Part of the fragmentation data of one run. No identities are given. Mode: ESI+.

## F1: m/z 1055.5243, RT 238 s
peaks = {448.1284: 100, 392.0659: 81, 449.1314: 10, 336.0035: 10, 1055.5229: 9, 393.0687: 7, 345.0162: 4, 374.0557: 3, 859.4218: 3, 662.3201: 3, 858.4168: 2}

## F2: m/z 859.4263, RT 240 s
peaks = {662.3208: 100, 859.4238: 45, 506.2311: 41, 663.3234: 25, 495.1886: 17, 356.1264: 17, 524.2422: 15, 619.2643: 11, 70.0652: 8, 507.2349: 8, 563.2897: 7, 392.1625: 7, 410.1744: 7, 224.1646: 6, 620.3136: 6, 547.2590: 5, 618.2582: 5, 661.3173: 5, 283.0744: 5, 562.1919: 5, 124.0758: 4, 302.1161: 4, 505.2096: 4, 100.1122: 4, 801.3442: 4, 691.2810: 3, 424.1115: 3, 452.1880: 3, 357.1292: 3, 269.0946: 3, 496.1943: 3, 166.1228: 3, 380.1249: 3, 374.1368: 3, 364.1673: 3, 525.2454: 3}

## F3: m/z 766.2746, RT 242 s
peaks = {448.1290: 100, 392.0664: 84, 569.1706: 16, 449.1319: 15, 336.0038: 11, 525.1813: 8, 393.0690: 8, 345.0168: 4, 374.0556: 4, 570.1723: 3, 524.1741: 3, 496.1810: 2}

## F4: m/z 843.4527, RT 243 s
peaks = {646.3481: 100, 843.4518: 72, 647.3513: 25, 340.1541: 14, 490.2668: 14, 508.2729: 12, 604.3387: 9, 518.2645: 4, 358.1645: 4, 368.1490: 4, 451.2653: 4, 394.2022: 4, 353.1749: 3, 434.1965: 3, 461.2440: 3, 422.1929: 3, 224.1644: 3, 479.2137: 2, 506.2659: 2, 491.2708: 2, 509.2771: 2, 589.2879: 2, 622.3492: 2, 476.2551: 2}

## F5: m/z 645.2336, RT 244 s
peaks = {448.1287: 100, 392.0662: 89, 336.0036: 14, 449.1318: 13, 393.0691: 10, 345.0162: 6, 374.0558: 4, 350.0552: 3, 334.9953: 2}

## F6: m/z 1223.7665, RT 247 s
peaks = {616.3666: 100, 630.3818: 58, 617.3696: 15, 631.3850: 9, 360.2253: 2, 588.3732: 2}

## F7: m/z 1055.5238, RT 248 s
peaks = {448.1284: 100, 392.0660: 77, 449.1315: 11, 336.0036: 9, 1055.5229: 9, 393.0688: 7, 345.0161: 3, 374.0557: 3, 859.4223: 3, 662.3195: 3, 858.4175: 2}

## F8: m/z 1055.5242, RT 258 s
peaks = {448.1285: 100, 392.0660: 79, 449.1316: 12, 336.0036: 9, 1055.5232: 8, 393.0688: 8, 345.0161: 3, 374.0557: 3, 859.4213: 3, 662.3199: 3, 858.4173: 2}

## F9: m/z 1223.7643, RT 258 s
peaks = {616.3665: 100, 630.3817: 57, 617.3696: 18, 631.3849: 10, 360.2253: 2, 588.3727: 2}

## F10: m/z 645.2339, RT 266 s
peaks = {448.1289: 100, 392.0663: 97, 336.0039: 15, 449.1317: 11, 393.0690: 9, 345.0164: 6, 374.0560: 4, 350.0557: 2, 334.9957: 2, 278.9825: 2}

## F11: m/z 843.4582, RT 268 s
peaks = {646.3480: 100, 843.4518: 70, 647.3506: 21, 340.1544: 14, 490.2672: 12, 508.2730: 11, 604.3394: 9, 331.6649: 4, 368.1502: 4, 635.8640: 4, 451.2659: 4, 518.2654: 4, 358.1658: 3, 635.3588: 3, 461.2442: 3, 394.2014: 3, 422.1908: 3, 353.1742: 2, 476.2533: 2, 434.1947: 2, 224.1636: 2, 479.2162: 2, 491.2679: 2, 323.6767: 2, 589.2920: 2, 506.2625: 2, 332.1643: 2}

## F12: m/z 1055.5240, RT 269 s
peaks = {448.1284: 100, 392.0660: 81, 449.1315: 11, 336.0035: 10, 1055.5228: 9, 393.0688: 7, 345.0164: 4, 374.0557: 3, 859.4220: 3, 662.3198: 3, 858.4171: 2}

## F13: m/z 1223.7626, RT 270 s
peaks = {616.3666: 100, 630.3818: 59, 617.3697: 16, 631.3850: 10, 360.2251: 2, 588.3731: 2}

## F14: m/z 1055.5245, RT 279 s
peaks = {448.1284: 100, 392.0660: 87, 449.1315: 12, 336.0035: 11, 393.0687: 9, 1055.5228: 9, 345.0161: 4, 374.0556: 3, 662.3200: 3, 859.4219: 3, 858.4169: 3}

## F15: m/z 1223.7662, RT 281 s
peaks = {616.3668: 100, 630.3820: 69, 617.3699: 16, 631.3853: 11, 360.2254: 2, 588.3730: 2}

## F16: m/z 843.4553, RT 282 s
peaks = {646.3478: 100, 843.4521: 70, 647.3509: 22, 340.1541: 14, 490.2670: 14, 508.2728: 12, 604.3376: 10, 518.2632: 4, 368.1499: 4, 451.2646: 4, 358.1633: 4, 394.1990: 3, 224.1647: 3, 353.1740: 3, 461.2410: 3, 323.6764: 3, 479.2159: 3, 491.2693: 3, 434.1959: 3, 476.2516: 3, 422.1954: 3, 605.3418: 2, 506.2648: 2, 231.0641: 2, 531.2897: 2, 622.3486: 2, 448.1275: 2}

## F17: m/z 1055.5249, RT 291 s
peaks = {448.1285: 100, 392.0660: 85, 449.1316: 11, 336.0036: 11, 393.0688: 8, 1055.5233: 8, 345.0163: 4, 858.4167: 4, 374.0558: 3, 662.3199: 3, 859.4218: 3}

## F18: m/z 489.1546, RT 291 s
peaks = {392.0662: 100, 448.1288: 81, 336.0038: 19, 393.0691: 12, 449.1320: 11, 345.0164: 9, 374.0558: 6, 251.0912: 5, 323.6781: 4, 331.6642: 4, 350.0557: 4, 332.1650: 3, 324.1790: 3, 278.9822: 3, 69.0700: 3, 334.9955: 3, 391.0613: 2, 419.0894: 2}

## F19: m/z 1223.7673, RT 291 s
peaks = {616.3668: 100, 630.3821: 75, 617.3699: 15, 631.3853: 12, 360.2252: 2}

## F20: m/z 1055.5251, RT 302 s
peaks = {448.1287: 100, 392.0661: 82, 449.1317: 11, 336.0035: 9, 1055.5223: 8, 393.0688: 7, 345.0159: 4, 858.4158: 3, 859.4229: 3, 662.3207: 3, 630.3826: 3, 374.0558: 3}

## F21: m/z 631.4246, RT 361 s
peaks = {335.1892: 100, 353.1997: 27, 376.2157: 23, 281.1424: 18, 336.1926: 10, 263.1316: 7, 317.1783: 6, 354.2025: 3, 377.2189: 3, 304.1584: 3}

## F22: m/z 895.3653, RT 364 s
peaks = {296.0652: 100, 459.1775: 41, 297.0701: 12, 460.1807: 6}

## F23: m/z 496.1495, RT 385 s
peaks = {354.0628: 100, 355.0700: 79, 455.1232: 41, 184.0734: 19, 411.0948: 14, 104.1070: 14, 427.1278: 9, 356.0739: 8, 227.0834: 7, 456.1262: 6, 135.0805: 5, 86.0964: 3, 396.0972: 3, 412.0989: 2}

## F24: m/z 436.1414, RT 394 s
peaks = {335.0862: 100, 336.0893: 34, 307.0960: 11, 373.1017: 7, 336.1346: 6, 436.1423: 6, 306.0470: 5, 308.0994: 4, 251.0702: 4, 111.0805: 4, 334.0926: 4, 83.0492: 4, 393.1279: 4, 391.1121: 3, 55.0546: 3, 347.1222: 3, 374.1051: 3, 321.1075: 3, 337.1387: 3, 337.0927: 3, 345.1063: 3, 252.0753: 2}

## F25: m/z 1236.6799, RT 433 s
peaks = {412.1793: 100, 793.4084: 82, 749.3820: 58, 394.1684: 45, 435.1952: 35, 837.4342: 29, 794.4118: 19, 750.3847: 13, 413.1826: 11, 430.1898: 9, 838.4368: 7, 456.2058: 5, 395.1718: 5, 201.1639: 5, 436.1982: 5, 681.3196: 4, 438.1955: 4, 230.0336: 4, 624.3710: 3, 519.1782: 2, 479.2213: 2}

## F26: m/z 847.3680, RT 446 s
peaks = {392.0664: 100, 448.1291: 91, 476.1241: 41, 432.0974: 23, 184.0734: 22, 449.1338: 19, 606.2388: 18, 201.1639: 17, 336.0038: 14, 650.2645: 10, 393.0687: 10, 175.1483: 9, 477.1281: 7, 345.0169: 6, 487.1158: 6, 350.0556: 6, 409.1333: 5, 443.0880: 5, 145.1013: 5, 433.1006: 5, 229.1954: 5, 395.0519: 5, 406.0814: 4, 351.0640: 4, 489.1558: 4, 607.2407: 4, 105.0700: 4, 374.0559: 4, 453.1584: 4, 588.2278: 4, 403.0580: 3, 81.0700: 3, 377.0422: 3, 394.0451: 3, 391.0547: 3, 651.2679: 3}

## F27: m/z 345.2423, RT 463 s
peaks = {109.1013: 100, 95.0492: 99, 123.0441: 83, 155.0703: 73, 345.2448: 58, 191.1794: 46, 295.2057: 45, 189.1638: 45, 135.1169: 40, 107.0491: 39, 327.2343: 36, 121.1013: 35, 95.0856: 35, 81.0700: 34, 107.0856: 32, 313.2162: 29, 156.1022: 25, 125.0596: 24, 326.2119: 24, 145.1013: 24, 67.0543: 23, 69.0700: 21, 147.1167: 20, 93.0699: 18, 119.0855: 18, 123.1168: 17, 200.0923: 17, 187.1478: 16, 201.1637: 16, 149.1327: 16, 231.1387: 15, 185.1330: 15, 133.1015: 14, 81.0336: 13, 203.1429: 13, 102.0913: 12}

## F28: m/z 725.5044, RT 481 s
peaks = {210.1488: 100, 228.1594: 46, 100.1120: 36, 200.1646: 20, 328.2116: 13, 682.4620: 9, 211.1522: 7, 555.3632: 6, 455.3115: 4, 229.1628: 3, 683.4654: 2}

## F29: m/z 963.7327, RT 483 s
peaks = {210.1488: 100, 228.1594: 45, 100.1121: 29, 682.4622: 18, 200.1646: 17, 328.2116: 13, 555.3632: 9, 211.1522: 5, 455.3114: 5, 683.4658: 4, 229.1628: 3}

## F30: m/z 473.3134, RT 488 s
peaks = {432.2870: 100, 433.2902: 19, 253.1951: 13, 473.3152: 8, 313.2161: 7, 157.1011: 5, 455.3148: 4, 195.0993: 4, 255.1742: 3, 69.0700: 3, 109.1012: 3, 147.1168: 3, 329.2474: 2, 121.1011: 2, 83.0855: 2}

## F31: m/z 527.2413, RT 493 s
peaks = {287.0298: 100, 415.1647: 93, 413.1516: 54, 486.2147: 49, 504.2258: 37, 527.2413: 34, 414.1576: 29, 412.1426: 28, 456.1921: 28, 448.2001: 26, 416.1721: 22, 296.0659: 20, 428.1375: 18, 410.1262: 18, 382.1306: 16, 451.1526: 12, 400.1429: 12, 226.0009: 12, 411.1404: 12, 397.1174: 12, 399.1328: 12, 430.1949: 11, 454.1784: 11, 503.2286: 10, 447.1556: 10, 398.1236: 10, 432.1683: 10, 455.1827: 9, 385.1537: 9, 485.2177: 9, 522.2363: 9, 487.2190: 9, 457.1990: 8, 453.1691: 8, 408.1101: 8, 387.1696: 8}

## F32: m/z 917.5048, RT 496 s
peaks = {899.4903: 100, 898.4947: 67, 470.2025: 47, 488.2121: 44, 415.1508: 41, 414.1537: 35, 416.1558: 33, 881.4811: 31, 845.4415: 28, 413.1485: 27, 469.2080: 27, 486.2152: 27, 487.2180: 27, 468.2031: 26, 900.4899: 24, 184.0735: 22, 880.4835: 22, 289.0257: 20, 412.2841: 20, 844.4473: 19, 430.1314: 18, 417.1606: 17, 287.0301: 16, 827.4328: 15, 455.1801: 15, 456.1839: 15, 506.2229: 13, 99.0806: 13, 412.1233: 13, 309.2790: 12, 434.1627: 12, 826.4345: 12, 457.1767: 12, 399.1160: 12, 511.2271: 12, 428.1325: 12}

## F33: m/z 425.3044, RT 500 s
peaks = {69.0700: 100, 425.3025: 84, 407.2943: 38, 83.0855: 36, 189.0911: 30, 57.0702: 22, 81.0699: 22, 95.0855: 21, 327.2316: 18, 283.1696: 17, 107.0855: 14, 109.1013: 14, 151.0753: 13, 231.1378: 12, 121.0648: 12, 301.1797: 12, 125.1326: 11, 121.1012: 10, 123.1168: 10, 158.0600: 10, 203.1064: 9, 109.0649: 9, 67.0544: 9, 97.1012: 8, 213.1275: 8, 55.0546: 8, 93.0698: 8, 133.1013: 8, 119.0856: 8, 135.1170: 7, 147.1169: 7, 408.2976: 7, 71.0857: 7, 229.1223: 7, 145.1012: 7, 105.0701: 7}

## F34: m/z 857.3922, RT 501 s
peaks = {184.0735: 100, 857.3853: 78, 86.0966: 11, 185.0773: 5, 341.3054: 5, 95.0855: 4, 81.0701: 4, 71.0857: 4, 125.0000: 4, 99.0806: 4, 309.2769: 3, 67.0544: 3, 69.0703: 3, 109.1016: 3, 93.0702: 2, 89.0601: 2, 109.0289: 2}

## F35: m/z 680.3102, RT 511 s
peaks = {609.2613: 100, 465.1318: 98, 680.3100: 45, 412.1567: 38, 637.2926: 29, 438.1443: 27, 610.2643: 20, 421.1418: 14, 364.0720: 13, 466.1347: 12, 483.2063: 11, 440.1894: 11, 270.0423: 11, 288.0528: 11, 336.0763: 10, 447.1186: 10, 448.1281: 10, 442.2039: 9, 485.2235: 8, 662.3006: 8, 147.1167: 7, 309.2787: 7, 391.0550: 7, 453.1837: 6, 463.1514: 6, 638.2960: 6, 512.2100: 6, 189.1276: 6, 184.0734: 6, 413.1604: 5, 175.1482: 5, 392.1389: 5, 341.0917: 5, 187.1480: 5, 392.0647: 5, 406.0802: 5}

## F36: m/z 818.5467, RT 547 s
peaks = {184.0733: 100, 185.0769: 21, 818.5457: 12, 86.0964: 11, 186.0777: 10, 124.9998: 5, 537.3036: 4, 521.3082: 4, 60.0810: 2}

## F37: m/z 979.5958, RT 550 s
peaks = {979.5950: 100, 699.3550: 41, 537.3035: 26, 700.3586: 8, 199.1329: 6, 309.2787: 6, 817.5417: 4, 538.3067: 4, 184.0733: 3, 339.2892: 3, 95.0856: 2, 347.0941: 2, 685.3729: 2, 109.1013: 2, 81.0699: 2, 697.3414: 2, 337.2733: 2, 601.5195: 1, 310.2829: 1, 818.5479: 1, 365.1042: 1, 83.0856: 1, 535.2883: 1, 619.5259: 1, 93.0696: 1}

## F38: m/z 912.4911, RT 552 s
peaks = {484.2141: 100, 412.1567: 90, 841.4421: 66, 502.2246: 64, 912.4827: 63, 501.2172: 44, 525.2411: 38, 430.1673: 31, 869.4741: 26, 697.3118: 25, 410.1414: 23, 184.0733: 22, 842.4474: 22, 283.2631: 22, 283.0190: 22, 485.2198: 20, 199.1326: 18, 465.1316: 16, 769.3866: 15, 440.1886: 15, 483.2073: 14, 413.1613: 13, 412.2814: 13, 428.1519: 13, 453.1842: 11, 408.1251: 11, 288.0529: 11, 609.2966: 10, 95.0870: 10, 607.2458: 10, 596.2539: 9, 503.2303: 9, 823.4298: 9, 81.0712: 8, 482.1978: 8, 870.4756: 8}

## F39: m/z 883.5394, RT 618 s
peaks = {883.5379: 100, 472.2639: 88, 811.4827: 51, 579.3010: 20, 812.4857: 20, 454.2533: 18, 739.4247: 18, 418.2170: 18, 473.2676: 14, 400.2055: 12, 865.5268: 10, 593.3157: 9, 740.4296: 6, 649.3428: 6, 793.4741: 6, 526.3128: 6, 398.1418: 5, 402.2204: 5, 433.1924: 5, 81.0699: 5, 580.3043: 5, 651.3617: 4, 416.2009: 4, 419.1755: 4, 470.1945: 4, 813.3885: 4, 488.2123: 4, 607.3351: 4, 95.0856: 4, 866.5478: 4, 258.0922: 4, 420.2308: 4, 522.2303: 3, 633.3466: 3, 67.0546: 3, 455.2576: 3}

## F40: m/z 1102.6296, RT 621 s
peaks = {1102.6270: 100, 883.5394: 82, 811.4821: 49, 472.2636: 44, 579.3009: 32, 739.4246: 21, 884.5442: 18, 651.3569: 13, 812.4850: 12, 454.2531: 11, 419.1751: 9, 593.3153: 9, 418.2173: 7, 89.0598: 7, 433.1909: 6, 793.4690: 6, 400.2055: 5, 649.3414: 5, 865.5317: 5, 901.5511: 5, 580.3016: 5, 740.4283: 4, 607.3324: 4, 473.2672: 4, 119.0523: 4, 447.2061: 4, 526.3111: 4, 633.3466: 3, 522.2274: 3, 741.4376: 3, 652.3630: 3, 133.0862: 3, 829.4881: 3, 93.0367: 2, 813.4966: 2, 839.5140: 2}

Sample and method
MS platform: Q Exactive
Preparation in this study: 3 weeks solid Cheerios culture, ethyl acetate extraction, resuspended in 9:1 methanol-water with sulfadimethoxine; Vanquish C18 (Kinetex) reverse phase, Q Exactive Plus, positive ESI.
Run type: pooled QC
Method: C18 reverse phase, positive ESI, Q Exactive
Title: Chemical and Genetic Fungal Diversity
Repository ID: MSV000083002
